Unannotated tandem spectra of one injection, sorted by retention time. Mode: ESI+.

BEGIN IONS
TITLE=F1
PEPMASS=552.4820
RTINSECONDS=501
550.3633 201
536.4657 537
535.4573 999
495.2633 231
491.4503 244
437.3444 183
417.3479 209
296.2470 223
295.1895 244
285.0097 218
283.2730 244
272.2558 301
271.2645 279
253.1252 183
252.2683 214
234.0231 201
145.0794 336
133.0811 205
END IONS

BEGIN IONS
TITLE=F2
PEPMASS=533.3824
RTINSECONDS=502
533.3788 999
515.3375 107
419.2224 156
389.3212 122
389.1422 102
373.1917 112
318.7928 97
256.1356 110
249.8037 158
241.0992 90
239.9906 117
223.0847 107
213.1099 102
212.1319 117
123.1176 141
105.0035 146
97.1029 219
83.0601 144
END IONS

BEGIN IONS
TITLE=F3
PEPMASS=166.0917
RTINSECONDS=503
163.1041 286
125.0753 513
124.0859 999
END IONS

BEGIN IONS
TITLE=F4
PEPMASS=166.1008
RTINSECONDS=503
125.0806 188
124.0866 999
END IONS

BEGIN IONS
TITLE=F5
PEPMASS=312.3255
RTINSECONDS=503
312.3290 999
295.0654 112
293.1696 80
255.1283 166
170.2001 100
151.1528 221
113.1331 158
END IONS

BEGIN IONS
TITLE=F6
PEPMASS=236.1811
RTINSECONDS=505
236.1829 410
191.1066 376
178.1337 427
178.1001 333
177.0567 546
166.0687 581
151.0939 307
88.1018 828
87.0996 529
86.0964 999
END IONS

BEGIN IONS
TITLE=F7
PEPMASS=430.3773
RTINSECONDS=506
430.3759 999
411.3586 456
393.3532 197
299.2318 209
267.2171 153
257.2123 126
239.1695 110
237.1626 139
224.1538 166
216.9166 137
205.1600 137
201.1323 168
199.1462 114
183.1206 112
157.0985 131
155.0885 110
121.0702 145
99.1150 143
END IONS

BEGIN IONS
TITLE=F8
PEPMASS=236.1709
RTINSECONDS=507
178.0956 336
87.1014 597
86.0952 999
END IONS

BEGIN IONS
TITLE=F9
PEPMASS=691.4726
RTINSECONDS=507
691.4718 999
689.5142 185
689.4504 462
688.4772 267
653.4429 274
590.3980 202
505.3416 274
451.3519 185
419.2413 192
387.1655 205
355.3123 198
306.2022 212
299.0743 192
277.1416 198
157.1202 260
152.0781 219
117.0897 332
115.0810 215
END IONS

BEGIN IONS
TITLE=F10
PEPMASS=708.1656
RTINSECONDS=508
708.1703 628
705.4812 541
704.5121 366
647.4836 351
431.0850 463
377.1907 326
374.1048 463
373.1016 356
297.0745 331
239.1012 322
233.1746 546
195.0966 336
189.0915 317
177.1050 331
175.1313 999
170.0190 366
117.0838 341
87.0436 565
END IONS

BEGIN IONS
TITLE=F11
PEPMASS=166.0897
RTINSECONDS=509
125.0895 36
125.0620 158
124.0876 999
120.0816 102
107.0574 158
END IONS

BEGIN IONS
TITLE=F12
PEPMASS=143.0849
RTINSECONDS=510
143.0815 999
102.3613 46
101.4455 49
101.0707 201
END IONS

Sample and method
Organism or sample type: Homo sapiens
Instrument: maXis
Study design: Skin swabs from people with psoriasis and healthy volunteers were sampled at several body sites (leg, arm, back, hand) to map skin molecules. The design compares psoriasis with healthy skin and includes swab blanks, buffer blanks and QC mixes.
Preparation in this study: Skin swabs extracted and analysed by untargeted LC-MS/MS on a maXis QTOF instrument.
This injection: material: skin swab; clinical group: psoriasis
Title: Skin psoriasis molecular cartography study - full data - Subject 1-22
